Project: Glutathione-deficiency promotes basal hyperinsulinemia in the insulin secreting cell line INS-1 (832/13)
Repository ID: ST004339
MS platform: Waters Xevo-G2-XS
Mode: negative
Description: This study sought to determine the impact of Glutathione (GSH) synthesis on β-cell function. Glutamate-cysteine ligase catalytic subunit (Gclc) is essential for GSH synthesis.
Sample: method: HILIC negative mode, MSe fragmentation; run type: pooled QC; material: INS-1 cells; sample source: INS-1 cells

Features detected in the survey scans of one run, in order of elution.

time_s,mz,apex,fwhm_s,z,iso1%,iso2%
217,209.061,2.8e3,12,-,-,-
217,190.288,2.4e3,15,-,-,-
218,309.104,5.3e3,7,-,-,-
218,412.305,2.8e3,6,-,-,-
219,212.339,8.0e3,53,-,-,-
219,111.019,5.2e3,5,-,-,-
219,257.178,2.5e3,7,-,-,-
220,189.032,1.5e4,3,-,-,-
220,155.045,1.4e4,4,-,-,-
220,207.113,1.2e4,5,-,-,-
220,381.080,3.8e3,13,1,25,-
220,360.238,3.4e3,8,-,-,-
220,614.332,2.9e3,5,-,-,-
221,572.298,4.5e3,10,1,31,22
221,222.990,3.8e3,14,-,-,-
221,312.155,2.8e3,4,-,-,-
222,568.267,1.4e4,7,1,33,-
222,195.810,8.2e3,27,-,-,-
222,570.281,7.8e3,7,-,-,-
222,199.804,4.6e3,27,-,-,-
222,405.226,3.3e3,9,-,-,-
223,197.806,1.0e4,27,-,-,-
223,544.268,5.4e3,9,1,35,-
223,546.283,3.5e3,8,1,39,-
223,441.236,3.1e3,7,-,-,-
223,437.268,2.9e3,9,-,-,-
223,260.073,2.6e3,8,-,-,-
224,524.297,3.4e4,9,1,24,-
224,549.204,2.2e4,4,-,-,-
224,321.065,2.0e4,4,1,13,38
224,348.085,1.9e4,4,-,-,-
224,854.397,2.8e3,4,-,-,-
224,133.050,2.7e3,11,-,-,-
225,142.049,2.8e4,5,-,-,-
225,531.156,1.9e4,4,-,-,-
225,130.086,1.7e4,7,1,8,-
225,174.076,1.6e4,4,-,-,-
225,522.282,1.2e4,9,1,22,-
225,330.037,1.1e4,5,-,-,-
225,167.082,1.1e4,5,-,-,-
225,431.228,1.1e4,6,-,-,-
226,303.019,1.1e4,5,-,-,-
226,315.177,4.7e3,8,-,-,-
226,330.166,3.0e3,6,-,-,-
226,180.838,2.5e3,47,-,-,-
227,144.102,4.8e3,6,-,-,-
227,315.182,4.3e3,8,-,-,-
227,316.097,4.2e3,7,-,-,-
228,647.315,3.6e3,5,-,-,-
228,208.043,2.6e3,47,-,-,-
229,161.841,5.3e3,9,-,-,-
229,159.844,5.2e3,9,-,-,-
230,643.290,7.6e3,7,1,41,-
230,295.033,2.6e3,13,-,-,-
231,237.138,4.9e4,5,-,-,-
231,236.133,2.3e4,4,-,-,-
231,259.815,3.0e3,10,-,-,-
231,494.249,2.9e3,9,-,-,-
232,597.302,4.0e4,8,1,27,-
232,215.080,2.1e4,4,-,-,-
232,219.845,9.0e3,12,-,-,-
232,526.286,6.7e3,5,1,33,-
232,163.838,2.5e3,16,-,-,-
234,255.821,9.6e3,10,-,-,-
234,257.819,9.4e3,10,-,-,-
234,221.841,5.7e3,10,-,-,-
235,201.025,2.5e4,13,1,19,-
235,187.009,8.6e3,16,1,22,-
235,298.069,5.0e3,14,-,-,-
235,202.987,4.0e3,20,-,-,-
235,114.935,2.6e3,28,-,-,-
237,253.048,9.1e3,6,-,-,-
237,529.164,2.5e3,6,-,-,-
238,445.172,8.1e3,5,-,-,-
238,94.979,7.9e3,22,-,-,-
238,192.052,7.7e3,8,-,-,-
238,595.286,5.4e3,6,-,-,-
238,126.018,4.3e3,13,-,-,-
238,76.969,3.1e3,22,-,-,-
239,571.289,5.0e4,6,1,23,5
239,236.079,1.7e4,5,-,-,-
239,246.074,1.6e4,7,-,-,-
239,255.232,1.4e4,55,1,21,-
239,121.027,1.3e4,4,-,-,-
239,431.229,8.3e3,6,1,30,-
239,391.209,8.2e3,3,-,-,-
239,283.263,7.0e3,30,-,-,-
239,258.918,5.9e3,4,-,-,-
239,325.184,5.7e3,17,-,-,-
239,311.168,5.3e3,8,-,-,-
239,227.066,5.0e3,8,-,-,-
239,171.093,4.8e3,6,-,-,-
239,315.181,3.9e3,5,-,-,-
239,149.048,3.7e3,6,-,-,-
239,146.060,3.3e3,5,-,-,-
239,339.202,2.8e3,11,-,-,-
239,273.063,2.6e3,9,-,-,-
240,464.302,6.1e4,5,1,26,-
240,173.101,5.1e4,7,-,-,-
240,256.060,4.5e4,7,-,-,-
